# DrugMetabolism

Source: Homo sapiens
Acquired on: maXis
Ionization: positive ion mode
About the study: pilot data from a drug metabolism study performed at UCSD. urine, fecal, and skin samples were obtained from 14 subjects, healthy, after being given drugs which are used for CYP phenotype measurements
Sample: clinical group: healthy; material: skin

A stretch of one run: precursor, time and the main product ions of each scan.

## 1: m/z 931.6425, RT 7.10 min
very strong, > 70 %:
931.640
medium, 10–30 %:
929.163	929.671
weak, ≤ 10 %:
109.064	115.074	117.086	121.017	157.120	177.113	185.123	186.126	215.142	244.169	302.203	313.186	349.266	447.317	447.357	505.329	532.803	544.447	563.374	621.413	622.421	679.460	737.503	738.519	766.642	795.541	853.587	889.599	921.643	927.688	928.157	928.647	929.600

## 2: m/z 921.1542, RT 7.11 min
very strong, > 70 %:
117.087	215.145	273.185
strong, 30–70 %:
101.092	115.071	157.120	175.131	186.123	233.175	244.165	389.263	447.290	563.378	621.419	679.462	737.496	795.536	853.589	917.115	917.628
medium, 10–30 %:
99.077	159.133	177.115	214.135	235.159	302.210	313.197	331.222	360.258	418.295	425.304	505.334	680.468	796.547	851.564	854.587

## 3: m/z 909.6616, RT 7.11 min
very strong, > 70 %:
233.173
strong, 30–70 %:
99.075	117.086	137.104	175.132	204.153	291.213
medium, 10–30 %:
101.091	108.084	115.071	157.118	159.138	173.111	176.134	177.120	195.145	224.176	262.195	289.193	291.717	320.741	349.259	407.294	425.319	612.941	680.462	715.497
weak, ≤ 10 %:
234.185	271.189	329.718	350.263	367.272	484.367	597.079	622.050	742.170

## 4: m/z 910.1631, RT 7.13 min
very strong, > 70 %:
117.087	175.132	233.175
strong, 30–70 %:
101.092	108.082	115.072	137.103	157.120	166.127	195.146	204.151	262.197	291.216
medium, 10–30 %:
87.037	99.076	118.092	159.138	176.131	224.173	234.178	263.198	309.232	320.231	349.255	367.272	378.283	407.308	483.351	484.339	541.389	599.436	657.472	658.469	715.532
weak, ≤ 10 %:
83.079	253.186

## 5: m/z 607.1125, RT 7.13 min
very strong, > 70 %:
137.103
strong, 30–70 %:
108.084	115.071	166.126	175.133	233.176
medium, 10–30 %:
99.076	101.092	117.087	173.118	227.197	261.173	310.312	367.268	368.996	390.254	544.006
weak, ≤ 10 %:
87.039	100.081	123.077	159.073	177.152	184.991	197.071	204.151	234.182	239.112	247.051	333.099	445.345	477.364	523.089	590.589	603.384	605.370	605.490

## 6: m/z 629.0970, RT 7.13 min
very strong, > 70 %:
629.095
strong, 30–70 %:
625.499
medium, 10–30 %:
505.332	626.510
weak, ≤ 10 %:
81.065	87.039	108.065	166.131	174.066	175.124	176.999	181.079	188.994	195.107	206.119	213.117	247.045	247.754	302.211	305.869	328.679	348.204	352.230	357.203	409.264	447.300	467.316	503.312	554.369	563.376	599.315	621.422	622.457	623.120	625.453	627.519

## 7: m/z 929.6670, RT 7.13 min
very strong, > 70 %:
929.669
strong, 30–70 %:
157.120	186.124	273.185	679.468	737.506	853.593
medium, 10–30 %:
87.039	99.076	117.087	142.081	233.145	244.165	291.217	302.211	302.726	340.236	389.262	389.789	447.303	456.318	503.314	506.340	506.391	545.357	563.378	621.412	621.473	738.526	793.531	795.538	796.549	796.577	854.577	865.771	910.600

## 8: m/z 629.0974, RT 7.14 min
very strong, > 70 %:
629.094
medium, 10–30 %:
625.499	626.514
weak, ≤ 10 %:
99.076	101.094	117.087	118.090	157.105	175.068	191.021	195.102	203.091	213.116	214.119	225.990	228.800	232.114	267.174	320.171	328.182	331.210	389.242	409.263	410.261	467.313	496.339	501.806	505.337	539.262	583.404	583.910	590.009	621.464	627.479	627.516

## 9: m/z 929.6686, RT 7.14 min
very strong, > 70 %:
929.667
medium, 10–30 %:
157.096	157.119	186.124	215.140	215.164	273.189	389.250	447.301	563.388	621.415	622.421	679.461	680.465	737.494	795.539	853.594	911.622
weak, ≤ 10 %:
101.091	175.129	206.142	235.154	244.162	302.710	331.205	503.316	506.348	564.361	564.412	621.937	843.789	911.957	920.637

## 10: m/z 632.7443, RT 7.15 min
very strong, > 70 %:
629.095	629.423
strong, 30–70 %:
629.762
medium, 10–30 %:
291.216	319.175	339.081	365.151	563.380	628.759	629.474	630.098	632.745
weak, ≤ 10 %:
101.094	117.093	148.041	157.127	161.077	197.013	218.020	266.291	283.254	291.164	299.836	309.096	311.063	400.268	425.176	447.285	447.322	510.122	535.316	539.275	569.321	610.320	621.409	628.715

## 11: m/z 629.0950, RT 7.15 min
very strong, > 70 %:
629.097
medium, 10–30 %:
261.137	286.857
weak, ≤ 10 %:
117.087	137.103	157.119	174.072	175.127	194.773	203.092	233.180	244.164	248.173	249.064	262.131	262.707	273.186	289.093	290.152	291.172	291.199	306.208	328.185	329.178	386.219	467.312	496.345	502.805	505.344	536.506	563.381	597.312	621.432	625.510	626.524	627.509

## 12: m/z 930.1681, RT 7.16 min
very strong, > 70 %:
117.088	244.163	273.184	563.377	911.627	930.173
strong, 30–70 %:
99.078	101.091	157.120	175.133	215.142	293.205	389.254	447.295	505.331	564.374	621.412	661.445	679.459	737.502	795.543	851.568	853.580	854.587	926.694	927.184	927.702
medium, 10–30 %:
159.132	166.127	233.168	390.264	622.420	677.461	735.486	796.552	921.605
